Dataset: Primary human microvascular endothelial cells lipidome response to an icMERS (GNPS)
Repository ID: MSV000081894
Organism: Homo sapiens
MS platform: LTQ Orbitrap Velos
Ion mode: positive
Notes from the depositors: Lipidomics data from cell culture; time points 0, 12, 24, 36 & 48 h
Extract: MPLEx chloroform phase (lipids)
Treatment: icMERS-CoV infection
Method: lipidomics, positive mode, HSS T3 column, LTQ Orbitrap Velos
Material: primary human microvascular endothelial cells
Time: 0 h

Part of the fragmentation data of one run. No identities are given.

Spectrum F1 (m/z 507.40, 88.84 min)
peaks = [
    (225.0774, 42),
    (253.0961, 37),
    (395.2171, 86),
    (447.5476, 32),
    (449.0726, 51),
    (450.6991, 22),
    (471.2499, 25),
    (489.5038, 58),
    (490.4669, 100),
    (499.4755, 49)
]

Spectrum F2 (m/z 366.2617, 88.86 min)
peaks = [
    (148.0326, 26),
    (149.0103, 29),
    (175.1892, 25),
    (197.0588, 100),
    (218.1154, 30),
    (246.7203, 29),
    (321.2944, 48),
    (366.2671, 36)
]

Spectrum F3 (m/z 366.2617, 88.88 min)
peaks = [
    (109.1268, 21),
    (197.0982, 25),
    (255.2470, 22),
    (303.1161, 26),
    (308.9601, 93),
    (321.3767, 35),
    (322.3931, 74),
    (331.2619, 49),
    (340.0722, 27),
    (348.2335, 100)
]

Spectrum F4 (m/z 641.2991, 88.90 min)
peaks = [
    (267.2347, 57),
    (283.1245, 9),
    (340.0522, 30),
    (524.8356, 5),
    (622.2772, 4),
    (623.4805, 25),
    (624.2643, 100)
]

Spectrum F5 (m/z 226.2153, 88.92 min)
peaks = [
    (141.1749, 23),
    (151.1598, 13),
    (152.1823, 13),
    (166.1526, 100),
    (167.1749, 29),
    (168.1544, 13),
    (185.0797, 37),
    (193.1766, 24),
    (208.1727, 88),
    (209.1792, 36)
]

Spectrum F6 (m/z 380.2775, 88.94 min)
peaks = [
    (163.1542, 23),
    (272.2704, 19),
    (281.1614, 32),
    (290.3107, 25),
    (295.1915, 64),
    (325.1815, 32),
    (334.1279, 15),
    (337.3225, 16),
    (362.2936, 100),
    (363.2531, 82)
]

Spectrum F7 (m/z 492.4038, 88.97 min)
peaks = [
    (223.9217, 18),
    (270.3113, 25),
    (292.1281, 17),
    (356.9696, 22),
    (432.2639, 42),
    (433.9472, 31),
    (447.3788, 80),
    (474.3871, 100),
    (475.4546, 44),
    (483.9904, 32)
]

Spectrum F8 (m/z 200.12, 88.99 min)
peaks = [
    (98.1180, 36),
    (103.1130, 20),
    (140.1244, 50),
    (142.1777, 32),
    (154.1879, 74),
    (158.1199, 30),
    (158.9918, 17),
    (159.9818, 37),
    (182.0091, 76),
    (182.9702, 100)
]

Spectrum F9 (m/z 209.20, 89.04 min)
peaks = [
    (139.1263, 6),
    (149.1021, 100),
    (167.0986, 48),
    (182.2314, 10),
    (190.9954, 78)
]

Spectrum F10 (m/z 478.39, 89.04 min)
peaks = [
    (102.1270, 9),
    (167.9928, 10),
    (304.9023, 20),
    (322.9130, 18),
    (360.8367, 21),
    (419.8503, 100)
]

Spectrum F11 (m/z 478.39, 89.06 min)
peaks = [
    (167.9540, 29),
    (304.6828, 18),
    (349.1902, 16),
    (393.4174, 18),
    (418.0143, 21),
    (419.4851, 41),
    (420.1153, 16),
    (433.3514, 20),
    (434.4875, 19),
    (460.3338, 100)
]

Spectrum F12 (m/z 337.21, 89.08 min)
peaks = [
    (134.0916, 15),
    (151.1953, 19),
    (155.0508, 11),
    (191.2313, 27),
    (225.2025, 12),
    (236.1917, 17),
    (277.1744, 36),
    (283.1946, 11),
    (319.3008, 100),
    (320.2382, 24)
]

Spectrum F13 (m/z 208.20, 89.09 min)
peaks = [
    (100.1112, 100)
]

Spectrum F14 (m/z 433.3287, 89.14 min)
peaks = [
    (85.0955, 44),
    (99.0933, 12),
    (127.1379, 76),
    (141.1491, 76),
    (149.0889, 25),
    (275.1700, 100),
    (289.1150, 98),
    (293.1299, 27),
    (307.3043, 31),
    (416.3841, 11)
]

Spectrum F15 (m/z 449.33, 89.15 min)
peaks = [
    (85.1073, 48),
    (141.1190, 100),
    (142.1649, 62),
    (290.2933, 90),
    (291.1795, 92),
    (307.1447, 10),
    (308.2521, 20),
    (309.2542, 38),
    (431.3680, 10),
    (432.2246, 13)
]

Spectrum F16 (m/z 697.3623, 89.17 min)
peaks = [
    (305.2998, 25),
    (311.2903, 19),
    (323.3285, 100),
    (340.0078, 24),
    (573.4949, 8),
    (580.7791, 12),
    (599.6255, 6),
    (678.8188, 22),
    (679.7120, 29),
    (680.3549, 71)
]

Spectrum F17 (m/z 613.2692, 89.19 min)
peaks = [
    (339.9831, 21),
    (356.1026, 5),
    (358.0884, 12),
    (483.4367, 4),
    (528.8342, 7),
    (595.7178, 23),
    (596.4093, 100)
]

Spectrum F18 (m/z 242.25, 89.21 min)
peaks = [
    (101.1296, 43),
    (143.1467, 57),
    (181.9991, 75),
    (183.1177, 16),
    (184.1354, 100),
    (196.2154, 31),
    (200.1294, 14),
    (214.2664, 6),
    (224.2240, 22),
    (225.2112, 19)
]

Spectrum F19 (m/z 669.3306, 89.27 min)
peaks = [
    (277.2533, 11),
    (295.2851, 71),
    (311.2745, 6),
    (312.2224, 4),
    (340.0258, 24),
    (552.6313, 7),
    (650.8705, 10),
    (652.1547, 100)
]

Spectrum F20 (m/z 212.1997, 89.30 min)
peaks = [
    (58.0322, 41),
    (125.9484, 35),
    (127.0012, 11),
    (141.1871, 100),
    (152.1955, 41),
    (154.2006, 15),
    (166.1926, 72),
    (169.2043, 27),
    (194.2362, 47),
    (195.2227, 40)
]

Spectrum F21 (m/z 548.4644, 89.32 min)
peaks = [
    (462.2987, 25),
    (463.2297, 25),
    (475.4094, 33),
    (488.2761, 62),
    (489.3949, 33),
    (490.4608, 35),
    (491.3675, 31),
    (530.7634, 99),
    (531.4697, 100),
    (532.0706, 54)
]

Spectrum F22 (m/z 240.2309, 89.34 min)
peaks = [
    (141.1072, 13),
    (180.1315, 50),
    (181.0886, 53),
    (182.0504, 100),
    (183.1956, 8),
    (194.1972, 43),
    (198.0685, 7),
    (206.2334, 9),
    (222.2192, 54),
    (223.2594, 24)
]

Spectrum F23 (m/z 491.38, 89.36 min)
peaks = [
    (337.3776, 28),
    (351.3771, 31),
    (388.4315, 41),
    (407.0021, 56),
    (431.5096, 34),
    (433.4243, 56),
    (435.2585, 99),
    (464.5113, 48),
    (474.5520, 100),
    (483.5490, 38)
]

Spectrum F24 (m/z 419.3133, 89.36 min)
peaks = [
    (149.0227, 15),
    (360.8374, 100)
]

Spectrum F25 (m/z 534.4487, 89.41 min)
peaks = [
    (195.0211, 12),
    (288.9106, 14),
    (296.3297, 17),
    (347.9225, 26),
    (357.3171, 12),
    (388.1050, 14),
    (415.8593, 48),
    (474.8703, 100),
    (475.8691, 20),
    (492.8879, 14)
]

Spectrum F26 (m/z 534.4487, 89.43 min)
peaks = [
    (343.3026, 16),
    (416.2350, 12),
    (474.0923, 20),
    (474.9536, 17),
    (476.2722, 18),
    (477.2596, 32),
    (498.5031, 13),
    (516.4457, 69),
    (517.5272, 100),
    (518.5275, 27)
]

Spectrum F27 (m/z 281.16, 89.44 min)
peaks = [
    (149.0230, 68),
    (150.0260, 100),
    (151.0277, 80),
    (199.9630, 13),
    (213.9817, 13),
    (223.0036, 16),
    (241.1534, 13),
    (241.9921, 14),
    (268.8470, 14),
    (281.1609, 25)
]

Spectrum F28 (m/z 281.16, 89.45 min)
peaks = [
    (149.1189, 12),
    (150.0652, 17),
    (151.1206, 13),
    (205.0882, 27),
    (206.0891, 42),
    (207.0979, 100),
    (264.2866, 6)
]

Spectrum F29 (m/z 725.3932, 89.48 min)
peaks = [
    (333.4077, 25),
    (340.1323, 26),
    (351.3839, 100),
    (365.4006, 40),
    (580.7440, 23),
    (608.7839, 55),
    (627.6413, 57),
    (666.6491, 92),
    (707.7578, 64),
    (708.6190, 69)
]

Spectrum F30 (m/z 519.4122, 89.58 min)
peaks = [
    (313.1606, 21),
    (407.1364, 14),
    (445.4013, 17),
    (448.4453, 14),
    (459.4849, 21),
    (461.2962, 45),
    (476.4666, 14),
    (480.4268, 11),
    (501.5050, 100),
    (502.4677, 82)
]

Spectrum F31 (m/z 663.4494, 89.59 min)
peaks = [
    (439.2002, 13),
    (495.2633, 100),
    (551.3260, 75),
    (607.3879, 22)
]

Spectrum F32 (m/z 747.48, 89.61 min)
peaks = [
    (184.0725, 100),
    (185.0758, 16),
    (301.1403, 5),
    (384.7863, 5),
    (415.1656, 5),
    (416.3037, 5),
    (469.3261, 15),
    (566.0541, 5),
    (583.8242, 5),
    (747.4854, 45)
]

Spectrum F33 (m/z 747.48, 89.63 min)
peaks = [
    (301.1507, 19),
    (469.3444, 100),
    (606.6715, 11),
    (730.7097, 4)
]

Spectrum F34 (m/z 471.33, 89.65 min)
peaks = [
    (270.2521, 6),
    (271.2826, 10),
    (301.1480, 4),
    (331.2724, 3),
    (359.3257, 3),
    (413.3891, 8),
    (453.2431, 5),
    (454.0802, 3),
    (462.8640, 3),
    (471.3265, 100)
]

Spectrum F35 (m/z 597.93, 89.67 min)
peaks = [
    (284.1814, 25),
    (393.2654, 24),
    (463.1906, 27),
    (510.3633, 30),
    (513.1454, 34),
    (536.3149, 26),
    (538.0959, 29),
    (579.9519, 59),
    (580.5913, 96),
    (581.4916, 100)
]

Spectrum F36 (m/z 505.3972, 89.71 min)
peaks = [
    (217.1593, 33),
    (375.2247, 33),
    (421.0403, 78),
    (427.4109, 38),
    (447.3708, 65),
    (448.3634, 34),
    (478.8490, 24),
    (487.4961, 100),
    (488.2432, 51),
    (497.1186, 78)
]

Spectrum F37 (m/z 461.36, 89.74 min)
peaks = [
    (85.1090, 47),
    (99.0854, 45),
    (141.0632, 76),
    (149.0899, 12),
    (155.1187, 57),
    (289.0861, 100),
    (303.1487, 79),
    (307.1492, 50),
    (321.2727, 27),
    (443.4162, 7)
]

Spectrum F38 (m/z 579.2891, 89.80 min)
peaks = [
    (301.1493, 100),
    (562.6628, 9)
]

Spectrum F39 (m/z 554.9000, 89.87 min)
peaks = [
    (313.1694, 5),
    (354.3912, 9),
    (470.4758, 13),
    (495.2660, 7),
    (496.8574, 6),
    (536.7161, 16),
    (537.9199, 100),
    (538.8468, 5)
]

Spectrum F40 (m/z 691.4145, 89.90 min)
peaks = [
    (301.1328, 22),
    (413.2751, 100)
]

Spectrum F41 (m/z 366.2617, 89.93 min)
peaks = [
    (110.1168, 25),
    (126.0275, 22),
    (197.0590, 100),
    (269.7927, 26),
    (270.2600, 21),
    (278.3240, 18),
    (318.1948, 22),
    (366.2635, 28)
]

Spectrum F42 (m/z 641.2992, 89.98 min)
peaks = [
    (249.2396, 5),
    (267.2666, 44),
    (340.0598, 32),
    (622.3513, 8),
    (623.3434, 24),
    (624.2981, 100)
]

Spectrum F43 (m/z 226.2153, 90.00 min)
peaks = [
    (86.1134, 43),
    (123.0917, 9),
    (166.1257, 55),
    (181.1145, 12),
    (185.0294, 25),
    (193.1507, 16),
    (194.2088, 12),
    (198.1517, 9),
    (208.1860, 100),
    (209.2255, 24)
]

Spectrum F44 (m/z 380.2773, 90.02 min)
peaks = [
    (243.8708, 37),
    (294.9682, 31),
    (302.1716, 21),
    (306.3025, 26),
    (310.2835, 54),
    (321.2245, 30),
    (322.3696, 33),
    (324.3440, 22),
    (362.4256, 99),
    (363.2083, 100)
]

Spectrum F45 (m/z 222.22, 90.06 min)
peaks = [
    (97.1114, 11),
    (162.0394, 96),
    (163.0270, 12),
    (176.1132, 13),
    (181.0692, 23),
    (182.0419, 56),
    (194.1131, 21),
    (204.2350, 42),
    (205.1446, 100),
    (207.2399, 16)
]
